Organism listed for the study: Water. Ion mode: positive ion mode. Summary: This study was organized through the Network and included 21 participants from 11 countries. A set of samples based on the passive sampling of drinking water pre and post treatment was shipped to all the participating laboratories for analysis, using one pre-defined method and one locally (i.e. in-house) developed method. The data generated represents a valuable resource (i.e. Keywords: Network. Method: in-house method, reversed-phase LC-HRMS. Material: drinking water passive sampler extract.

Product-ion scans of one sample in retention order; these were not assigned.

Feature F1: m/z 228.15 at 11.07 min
mz	Abund
53.0378	318
55.0284	361
55.0513	355
55.0544	357
58.0632	310
58.0653	351
70.0644	335
77.0372	694
77.0397	398
79.0526	551
79.0551	604
83.0475	332
91.0511	794
91.0538	740
93.0676	529
105.0666	408
105.0709	479
107.0444	303
107.0517	327
107.0851	299
108.0782	315
110.0575	322
110.0604	322
111.0420	453
115.0497	387
117.0688	525
118.0628	301
121.0623	512
124.0713	301
134.0942	334
138.0886	328
149.0577	388
154.0855	320
163.0690	989
163.0726	1000
165.0543	388

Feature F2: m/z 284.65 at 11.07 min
mz	Abund
56.0474	48
56.0495	41
60.0428	38
74.0564	54
74.0588	59
74.0612	54
86.0578	138
86.0617	115
88.0356	79
88.0382	92
102.0536	56
102.0578	44
110.0589	42
114.0505	101
114.0535	173
132.0633	1000
133.0654	60
133.0703	40
136.0750	38
152.0689	41
160.0587	540
161.0602	42
161.0656	39
200.8653	39
247.1428	57
247.1472	47
263.1523	45
275.1374	92
275.1443	45
276.1559	60
278.1706	42
278.1753	42
279.0916	37
279.1244	43
279.1690	43
281.1099	38

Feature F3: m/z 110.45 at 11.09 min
mz	Abund
53.0368	68
55.0523	72
55.9340	733
56.9401	176
56.9422	163
57.9339	128
58.0643	902
59.0710	228
59.0732	203
59.9287	67
60.9842	67
60.9864	43
62.9268	42
67.9351	38
70.0632	40
70.9402	44
71.9286	61
72.9359	1000
77.0373	103
80.0468	59
81.9357	460
103.0502	35
103.0531	31

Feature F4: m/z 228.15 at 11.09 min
mz	Abund
55.0284	371
55.0544	444
56.0474	493
58.0632	560
70.0620	366
70.0644	593
77.0360	696
77.0385	1000
79.0526	481
91.0525	863
93.0690	713
93.0730	357
103.0517	383
105.0695	484
107.0473	424
108.0417	348
110.0560	437
111.0391	505
111.0421	385
115.0527	554
117.0688	472
118.0643	435
119.0840	366
121.0623	498
121.0654	438
122.0591	345
122.0948	362
124.0744	390
136.0734	499
149.0578	569
155.0647	343
163.0691	582
163.0727	765
165.0561	471
183.0626	369
224.1253	388

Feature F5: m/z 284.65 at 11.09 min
mz	Abund
56.0495	56
60.0417	44
60.0439	42
60.0461	43
74.0576	98
86.0591	122
86.0617	125
88.0369	78
88.0409	51
102.0508	35
102.0550	49
102.0579	56
104.0703	41
105.0681	35
114.0505	120
114.0535	125
114.0595	36
132.0649	1000
133.0671	71
134.0910	32
152.0689	38
160.0587	534
161.0567	54
161.0620	36
161.0692	31
175.0732	41
200.8694	45
243.0680	36
247.1429	35
261.1135	31
275.1351	54
277.1157	35
278.1379	31
278.1777	33
279.1339	36
282.2197	51

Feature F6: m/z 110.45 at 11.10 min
mz	Abund
51.0227	36
53.0378	50
53.0399	31
53.9372	36
53.9393	33
55.0534	57
55.0555	42
55.9340	955
56.9412	341
57.9339	198
58.0643	1000
59.0721	274
59.9287	94
60.9842	48
60.9875	45
62.9279	44
65.0368	61
67.9327	45
67.9351	46
70.0632	50
70.9414	40
71.9286	89
72.9371	572
77.0373	107
79.0514	41
79.9401	34
80.0481	73
80.0506	56
81.9369	736
91.0538	37
95.9514	36
103.0531	47
106.0619	30

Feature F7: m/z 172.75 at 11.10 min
mz	Abund
55.0513	468
55.0534	404
56.9412	1000
56.9433	505
58.0632	451
58.0664	363
65.0379	310
67.0516	338
67.0539	316
67.9339	332
70.0632	346
72.9347	649
72.9371	416
77.0360	748
77.0385	503
79.0539	480
91.0525	853
97.9655	503
97.9683	634
98.0934	327
105.0407	398
105.0436	463
105.0666	396
105.0695	402
107.0473	961
107.0531	306
108.0797	410
115.0542	340
118.0628	410
120.0788	369
122.0576	368
135.0388	975
135.0420	1000
150.0381	541
150.0433	390
168.1111	293

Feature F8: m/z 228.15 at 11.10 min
mz	Abund
55.0534	482
58.0643	360
70.0632	500
77.0373	753
77.0397	406
79.0514	676
79.0539	631
83.0475	476
91.0512	1000
91.0552	593
93.0690	783
103.0545	362
105.0681	428
107.0459	489
107.0488	441
110.0575	358
111.0421	631
115.0527	383
117.0688	373
118.0613	414
119.0825	396
120.0542	499
121.0608	462
121.0654	540
122.0576	346
124.0713	376
124.0760	352
134.0958	436
136.0767	345
145.0689	372
146.0581	410
149.0578	374
149.0612	411
155.0717	359
163.0691	349
163.0745	411

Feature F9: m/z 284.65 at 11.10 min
mz	Abund
56.0464	46
56.0485	67
60.0439	72
60.0461	43
74.0564	81
74.0588	89
86.0578	175
86.0617	77
88.0369	145
88.0396	55
102.0508	54
114.0520	258
115.0527	40
124.0713	54
129.0684	38
132.0633	1000
133.0623	51
133.0671	61
134.0942	54
138.0523	43
149.0184	39
149.0235	48
152.0689	38
160.0587	763
161.0585	68
161.0638	57
161.0674	46
187.0982	39
200.8674	47
200.8714	41
205.9651	41
231.1105	48
276.1537	39
278.1333	44
280.1246	40
282.2197	57

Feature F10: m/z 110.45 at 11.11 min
mz	Abund
51.0227	35
53.0368	56
53.0388	53
53.9383	31
55.0523	49
55.9340	816
56.9412	220
57.9338	188
58.0643	805
59.0721	233
59.9276	62
59.9297	53
60.9853	55
62.9279	38
65.0368	35
65.0390	31
67.9327	46
67.9362	31
70.0632	49
70.9402	37
71.9262	58
72.9359	1000
77.0373	78
80.0481	74
81.9356	502
91.0525	43
103.0516	49

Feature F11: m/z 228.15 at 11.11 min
mz	Abund
55.0534	419
56.0485	409
58.0632	413
58.0654	519
67.0539	333
69.0318	337
77.0360	575
79.0526	663
83.0462	344
84.0433	368
91.0525	1000
91.0552	724
93.0662	668
93.0689	842
103.0516	349
105.0680	672
106.0619	336
107.0459	424
107.0502	475
110.0590	472
111.0435	482
115.0512	544
117.0657	428
117.0688	428
118.0613	337
119.0457	354
119.0503	344
119.0824	398
120.0788	362
121.0607	689
121.0638	695
122.0607	381
148.0738	355
149.0561	388
149.0612	427
165.0525	490

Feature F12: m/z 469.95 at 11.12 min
mz	Abund
149.0201	169
306.1816	167
341.0256	142
434.1431	179
435.1265	156
435.1587	164
435.1704	191
436.1140	143
437.1465	150
438.1363	170
439.1154	143
439.1301	181
440.1074	141
445.1729	166
446.1569	157
446.2369	147
446.2488	252
447.1508	178
447.1716	161
448.1310	188
450.1185	180
451.1496	141
454.1844	148
460.1759	168
462.1627	238
462.1778	150
464.2354	146
464.2566	1000
464.2717	460
465.1373	178
465.1524	143
465.1706	140
465.2463	165
465.2553	217
465.2614	277
465.2705	288

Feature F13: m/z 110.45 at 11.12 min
mz	Abund
51.0217	47
53.0378	54
53.9393	36
55.0523	43
55.9329	659
56.9401	153
57.9349	152
58.0643	762
59.0721	210
59.9297	70
60.9853	49
62.9268	36
65.0368	32
67.9327	44
70.0632	38
70.9379	31
70.9402	40
71.9274	56
72.9359	1000
77.0360	86
80.0456	40
80.0481	55
80.0518	31
81.9369	424
91.0511	37

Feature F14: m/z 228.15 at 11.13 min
mz	Abund
55.0544	506
56.0495	496
58.0632	472
58.0654	414
70.0632	561
70.0656	405
72.9347	491
77.0373	655
79.0526	624
79.0551	608
83.0475	397
91.0525	1000
93.0676	869
93.0703	694
98.0600	392
103.0531	380
105.0666	582
105.0695	608
107.0473	472
110.0590	527
111.0420	394
115.0512	621
118.0643	411
119.0472	513
119.0824	464
121.0607	610
121.0654	521
135.0404	370
136.0718	458
145.0621	424
149.0578	495
163.0798	440
165.0561	405
165.0597	370
224.1253	385
224.1694	367

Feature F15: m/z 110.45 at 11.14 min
mz	Abund
51.0217	48
53.0378	76
53.9372	49
55.0534	55
55.9340	885
56.9412	220
57.9339	236
58.0643	1000
59.0721	281
59.9297	87
60.9842	59
60.9864	54
62.9279	51
65.0356	42
67.0539	38
67.9327	64
70.0644	35
71.9274	106
72.9359	513
77.0373	84
79.0526	39
79.9401	40
80.0468	56
80.0493	71
80.0519	35
81.9369	847
89.9373	39
91.0538	33
98.9601	39

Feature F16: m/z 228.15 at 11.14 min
mz	Abund
55.0534	788
58.0643	430
67.0527	399
70.0620	487
77.0373	729
79.0514	595
79.0539	494
81.0687	381
83.0488	445
91.0512	1000
91.0552	872
93.0676	855
93.0703	686
103.0531	361
105.0652	439
105.0680	631
105.0709	410
107.0473	675
107.0836	427
111.0435	444
117.0658	415
118.0628	379
119.0840	451
120.0803	701
121.0654	697
122.0591	388
136.0751	494
136.0783	370
139.0719	362
150.0880	459
152.0672	364
155.0665	505
163.0745	403
165.0489	372
224.1253	388
224.1737	400

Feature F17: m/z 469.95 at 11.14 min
mz	Abund
341.0152	127
434.1753	147
436.1257	129
436.1550	141
436.1609	138
436.1756	126
438.1628	127
439.1625	135
442.1567	154
444.1635	132
445.0693	127
445.1641	138
446.1747	157
446.2370	318
446.2429	172
446.2488	253
446.2578	186
447.1301	137
447.1746	132
447.2548	126
451.1288	132
451.1497	184
451.1765	138
455.1663	147
455.2142	131
463.1290	133
464.1175	162
464.2354	254
464.2415	591
464.2627	1000
464.2808	224
465.2493	188
465.2554	231
465.2614	228
465.2766	141
465.2827	132

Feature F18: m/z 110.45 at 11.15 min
mz	Abund
51.0227	47
53.0368	67
53.9372	46
55.0523	46
55.0544	47
55.9329	793
56.9412	203
57.9339	222
58.0643	945
59.0667	51
59.0721	302
59.9297	87
60.9864	74
62.9279	35
65.0368	54
67.0516	32
67.9327	60
67.9350	52
70.0644	74
70.9391	36
71.9286	71
72.9371	1000
77.0360	91
79.0526	47
79.9414	35
80.0468	57
80.0493	70
81.9356	547
82.9362	36
91.0525	42
97.0630	38
106.0648	32

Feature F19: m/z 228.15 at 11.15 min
mz	Abund
55.0523	739
56.0495	415
58.0632	538
70.0632	549
77.0385	795
79.0526	802
82.0653	418
84.0433	410
91.0512	833
91.0538	992
93.0676	1000
93.0703	804
94.0644	508
98.0947	560
105.0666	709
107.0459	582
107.0836	553
108.0417	420
110.0590	550
111.0420	686
111.0465	413
115.0527	512
117.0658	444
117.0688	500
119.0457	416
119.0840	573
120.0788	494
121.0623	604
124.0760	633
134.0942	411
136.0751	408
145.0638	407
146.0547	411
155.0682	427
163.0780	543
165.0525	523

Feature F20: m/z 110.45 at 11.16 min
mz	Abund
51.0207	60
53.0378	66
53.0398	53
53.9362	40
53.9382	52
55.0534	69
55.9339	986
56.9412	264
57.9338	252
58.0643	1000
59.0721	289
59.9286	122
60.9853	55
60.9875	37
62.9279	52
65.0379	43
67.0516	37
67.9304	31
67.9327	42
70.0632	48
70.9402	43
71.9274	82
72.9359	710
77.0373	105
79.0514	37
79.0539	49
79.9388	37
79.9413	46
80.0456	48
80.0481	85
81.9369	843
91.0538	30
97.0630	56
97.0657	37
103.0531	41
107.9468	33

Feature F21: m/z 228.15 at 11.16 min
mz	Abund
55.0523	666
55.0544	348
58.0643	535
70.0632	358
72.9359	346
77.0373	558
77.0410	384
79.0539	558
82.0640	355
83.0488	352
91.0525	1000
93.0689	721
93.0716	643
98.0586	461
105.0680	697
107.0488	441
107.0807	362
110.0604	362
111.0406	410
111.0435	355
115.0512	465
117.0673	376
117.0703	434
119.0472	392
119.0840	447
121.0623	598
121.0654	360
124.0713	469
124.0760	412
136.0734	367
146.0581	359
149.0560	370
155.0682	347
163.0709	432
163.0762	441
165.0525	430

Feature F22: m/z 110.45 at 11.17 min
mz	Abund
51.0207	31
51.0227	51
53.0368	49
53.0388	48
53.9372	37
55.0523	43
55.9339	652
56.9412	187
57.9338	140
58.0643	768
59.0721	254
59.9297	56
60.9842	50
60.9875	37
62.9279	42
67.0527	32
67.9350	39
70.9414	47
71.9262	40
71.9286	58
71.9310	37
72.9359	1000
77.0336	31
77.0373	96
79.0539	36
80.0468	52
81.9356	442
91.0511	37
97.0602	35
97.0630	65
97.0657	40
106.0648	31

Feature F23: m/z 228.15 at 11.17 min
mz	Abund
55.0544	588
56.0495	560
58.0632	489
58.0654	435
70.0656	457
72.9359	506
77.0373	931
79.0514	649
79.0539	625
83.0475	584
86.0578	535
91.0511	776
91.0538	990
93.0676	1000
101.0576	544
105.0680	572
107.0473	740
107.0502	600
109.0641	437
111.0435	728
111.0465	453
115.0527	492
117.0673	517
117.0703	459
120.0788	444
121.0623	538
121.0654	519
122.0576	456
124.0728	468
124.0760	456
136.0701	484
136.0767	489
138.0539	566
149.0578	451
163.0798	435
165.0525	519

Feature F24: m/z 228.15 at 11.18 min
mz	Abund
55.0544	592
56.0484	350
70.0632	373
70.0655	338
72.9370	378
77.0372	762
79.0513	418
79.0538	630
83.0475	338
91.0511	842
91.0538	1000
93.0689	828
93.0716	648
98.0571	382
98.0599	381
105.0665	598
105.0694	385
106.0647	347
107.0472	876
110.0574	379
111.0405	526
115.0526	354
117.0702	341
119.0839	359
120.0556	339
121.0653	357
122.0590	438
124.0743	420
133.0654	477
135.0419	389
146.0563	355
149.0560	408
152.0671	366
163.0779	419
165.0506	399
178.1215	446

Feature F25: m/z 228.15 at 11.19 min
mz	Abund
55.0513	545
55.0533	685
56.0474	449
67.0515	465
70.0643	675
77.0372	1000
77.0397	609
79.0526	701
82.0627	528
82.0653	545
86.0578	454
91.0524	896
93.0648	677
93.0689	876
98.0585	479
105.0665	686
107.0472	985
108.0781	641
110.0574	465
111.0405	515
111.0434	548
115.0511	539
117.0717	605
119.0870	491
120.0818	530
121.0653	454
122.0575	520
122.0606	488
124.0728	453
129.0667	450
135.0419	713
136.0750	436
163.0708	475
163.0743	561
165.0524	598
178.1196	433

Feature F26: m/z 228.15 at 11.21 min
mz	Abund
55.0533	548
56.0495	404
58.0632	398
69.0317	418
70.0644	371
77.0348	406
77.0372	874
79.0538	793
82.0640	376
83.0487	369
86.0591	535
91.0524	795
91.0551	677
93.0689	1000
105.0680	589
107.0473	571
107.0502	788
108.0796	367
110.0589	376
111.0405	403
111.0435	360
115.0527	361
117.0672	562
117.0702	411
119.0502	438
119.0824	462
120.0787	364
121.0622	547
122.0590	512
124.0743	395
135.0403	697
136.0733	397
137.0807	401
145.0637	387
149.0611	383
165.0524	376

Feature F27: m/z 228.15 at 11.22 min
mz	Abund
55.0533	695
58.0632	384
58.0653	533
77.0360	373
77.0397	356
79.0501	359
79.0526	509
83.0462	309
86.0591	418
91.0498	406
91.0538	1000
91.0565	374
93.0662	553
93.0703	658
105.0665	345
105.0694	372
107.0458	526
107.0487	559
108.0431	490
111.0420	312
111.0464	311
115.0527	425
117.0672	312
117.0702	415
118.0642	453
120.0803	311
121.0638	429
124.0743	440
135.0419	690
135.0468	422
136.0750	321
146.0580	333
149.0594	316
162.0898	305
163.0780	423
165.0524	309

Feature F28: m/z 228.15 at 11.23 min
mz	Abund
55.0523	616
56.0494	469
58.0621	452
70.0620	433
70.9555	375
70.9579	378
77.0347	461
77.0372	680
79.0525	677
83.0487	598
86.0564	427
91.0524	1000
93.0688	817
93.0715	719
105.0694	597
107.0443	544
107.0472	851
108.0780	376
110.0588	392
111.0434	513
115.0526	429
119.0854	510
120.0786	517
121.0606	395
121.0652	427
122.0574	374
135.0402	613
135.0435	617
136.0733	382
144.0779	489
144.0812	468
146.0579	474
163.0707	445
163.0868	383
165.0541	434
211.1245	381

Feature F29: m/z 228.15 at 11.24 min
mz	Abund
55.0533	737
58.0631	603
70.0631	464
70.0655	625
77.0372	948
79.0525	818
82.0627	485
91.0537	1000
93.0661	673
93.0688	850
93.0729	449
105.0694	568
107.0486	683
108.0416	527
110.0588	574
111.0419	638
111.0449	448
115.0511	471
115.0541	572
117.0702	529
118.0642	487
118.0672	466
119.0823	448
121.0637	573
124.0727	655
128.0606	479
135.0419	741
135.0468	462
136.0733	515
144.0779	659
144.0812	985
155.0663	449
155.0698	470
211.1163	449
211.1204	471
220.1308	435

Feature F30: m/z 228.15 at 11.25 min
mz	Abund
55.0533	710
56.0484	400
58.0642	525
70.0632	506
77.0372	571
79.0501	477
79.0538	682
81.0699	422
83.0474	486
91.0524	909
91.0551	849
93.0689	1000
105.0694	604
107.0487	814
108.0431	413
109.0640	488
110.0589	454
111.0390	467
111.0420	635
111.0464	399
115.0526	377
117.0687	483
118.0642	436
119.0839	383
121.0622	618
124.0712	478
124.0743	438
131.0825	401
135.0435	433
135.0468	455
136.0750	465
144.0779	708
146.0563	402
155.0716	497
165.0524	400
211.1205	750

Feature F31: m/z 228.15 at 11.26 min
mz	Abund
55.0533	555
58.0632	419
58.0653	402
70.0643	421
77.0372	854
79.0526	894
79.0551	425
83.0487	521
83.0513	412
91.0524	1000
93.0675	697
93.0702	650
94.0643	429
103.0516	483
105.0680	447
107.0501	639
110.0589	419
111.0420	555
113.9620	388
115.0511	406
117.0687	521
120.0510	456
120.0541	424
120.0772	464
120.0802	384
121.0607	451
121.0637	651
124.0727	430
135.0387	452
136.0717	507
144.0779	604
145.0637	476
155.0733	602
163.0743	411
165.0542	498
211.1245	411

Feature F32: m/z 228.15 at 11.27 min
mz	Abund
55.0512	343
55.0533	474
55.0554	338
58.0642	586
70.0632	364
77.0372	615
79.0526	610
79.0550	647
83.0487	375
91.0524	975
93.0675	1000
93.0716	785
94.0643	351
98.0571	408
105.0679	704
106.0647	343
107.0472	555
108.0795	366
109.0640	438
113.9634	360
115.0541	398
117.0702	514
118.0596	390
118.0627	391
119.0854	327
120.0818	406
121.0637	459
122.0606	355
131.0825	342
135.0419	337
136.0700	441
136.0749	337
144.0779	560
146.0562	430
146.0596	325
147.0777	335

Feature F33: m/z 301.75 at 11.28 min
mz	Abund
74.0575	83
110.0589	105
114.0534	79
125.0693	87
132.0616	248
132.0648	299
133.0654	170
133.0686	98
147.0794	113
148.0737	98
160.0532	89
160.0586	168
160.0674	85
161.0565	97
161.0637	130
177.0719	77
177.0775	119
177.0812	75
179.0821	87
192.0988	93
210.0671	80
212.0332	202
212.0373	216
212.0414	166
213.0218	413
256.0519	234
256.0631	1000
256.0766	164
257.0616	135
257.0661	174
257.0706	106
257.0773	94
258.0574	113
284.0881	114
284.0928	115
295.1664	77

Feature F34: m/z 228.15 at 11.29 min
mz	Abund
55.0533	376
58.0642	320
70.0643	383
77.0384	830
79.0526	610
79.0550	479
83.0462	413
86.0603	375
91.0537	806
93.0675	1000
93.0702	918
103.0516	369
103.0544	460
105.0679	669
106.0661	326
107.0501	538
110.0574	381
110.0603	331
111.0419	449
112.9645	357
112.9690	329
115.0526	570
117.0656	327
118.0642	390
120.0541	335
120.0771	356
120.0802	431
121.0622	442
121.0653	388
124.0727	362
132.0664	498
136.0766	397
144.0762	452
144.0813	375
146.0562	341
165.0541	322

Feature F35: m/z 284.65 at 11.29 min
mz	Abund
56.0495	37
60.0428	69
60.0460	38
74.0587	64
86.0590	136
88.0382	105
102.0549	67
104.0702	32
109.0626	31
110.0574	35
114.0504	106
114.0534	140
132.0648	1000
133.0654	56
133.0686	45
133.0734	33
134.0957	32
152.0688	32
160.0586	680
161.0619	62
188.0729	38
233.0908	30
282.2171	57
282.2242	39

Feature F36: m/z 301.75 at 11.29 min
mz	Abund
86.0577	173
98.0585	122
114.0534	131
124.0712	137
132.0616	386
132.0664	362
132.0712	144
133.0605	125
133.0637	239
133.0686	198
134.0599	154
136.0749	105
138.0885	112
160.0568	274
160.0621	192
161.0583	146
161.0637	192
161.0939	129
165.0650	104
177.0738	156
177.0775	219
193.0944	108
210.0692	121
212.0332	202
212.0394	159
213.0177	275
213.0218	329
213.0259	208
250.1045	108
256.0587	987
256.0631	1000
257.0638	135
258.0551	112
284.0928	121
294.1735	114
296.1633	105

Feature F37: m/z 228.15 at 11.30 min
mz	Abund
55.0533	716
56.0484	544
67.0549	613
70.0643	525
77.0360	654
77.0384	973
79.0525	697
83.0487	433
84.0419	447
86.0590	474
91.0537	1000
93.0689	979
98.0585	458
105.0694	588
107.0472	670
107.0835	449
108.0795	448
111.0434	464
112.9675	594
115.0526	464
115.0556	477
117.0687	685
118.0627	528
120.0802	710
121.0606	616
121.0637	776
124.0727	452
124.0758	614
144.0813	437
144.0846	431
145.0654	458
146.0596	529
147.0760	435
163.0725	444
165.0577	476
224.1293	502

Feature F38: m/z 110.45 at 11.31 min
mz	Abund
51.0216	203
53.0377	633
53.9372	51
54.9846	57
55.0523	107
55.9328	954
56.9411	313
56.9464	77
56.9612	38
57.9338	142
58.0642	695
59.0483	56
59.0666	56
59.0720	176
59.9286	52
59.9308	59
60.9852	75
62.9278	47
65.0356	51
65.0378	57
66.0448	58
70.0643	44
70.9484	38
70.9520	63
70.9555	190
70.9579	199
71.9274	36
72.9370	1000
77.0372	358
79.0538	469
80.0493	39
81.0674	137
81.9368	140
96.9923	53
96.9951	110
97.9682	74

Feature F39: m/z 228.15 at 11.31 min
mz	Abund
55.0523	345
55.0544	318
56.0484	291
58.0632	364
70.0655	291
72.9358	323
77.0372	568
79.0500	305
79.0550	510
91.0524	1000
91.0551	469
93.0675	621
93.0729	303
94.0629	369
96.0792	297
105.0679	591
107.0472	441
110.0603	411
111.0434	358
112.9660	458
115.0526	331
117.0671	361
117.0702	303
119.0823	375
120.0802	386
120.0833	299
121.0606	469
121.0668	419
124.0727	324
128.0606	378
136.0733	363
145.0620	393
148.0720	316
163.0833	355
165.0523	332
166.0838	295

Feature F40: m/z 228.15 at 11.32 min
mz	Abund
55.0534	538
56.0474	431
58.0632	489
58.0653	404
67.0539	403
69.0679	434
70.0644	577
72.9346	415
77.0372	560
77.0409	407
79.0526	801
83.0475	505
83.0501	409
91.0525	970
93.0662	678
93.0689	1000
94.0630	414
96.0807	412
105.0680	597
107.0473	627
107.0502	409
110.0589	465
111.0435	542
113.9605	427
113.9635	442
118.0612	406
118.0643	415
120.0772	422
120.0803	412
121.0607	604
124.0744	414
132.0778	406
144.0797	415
152.0672	481
163.0726	554
165.0525	451
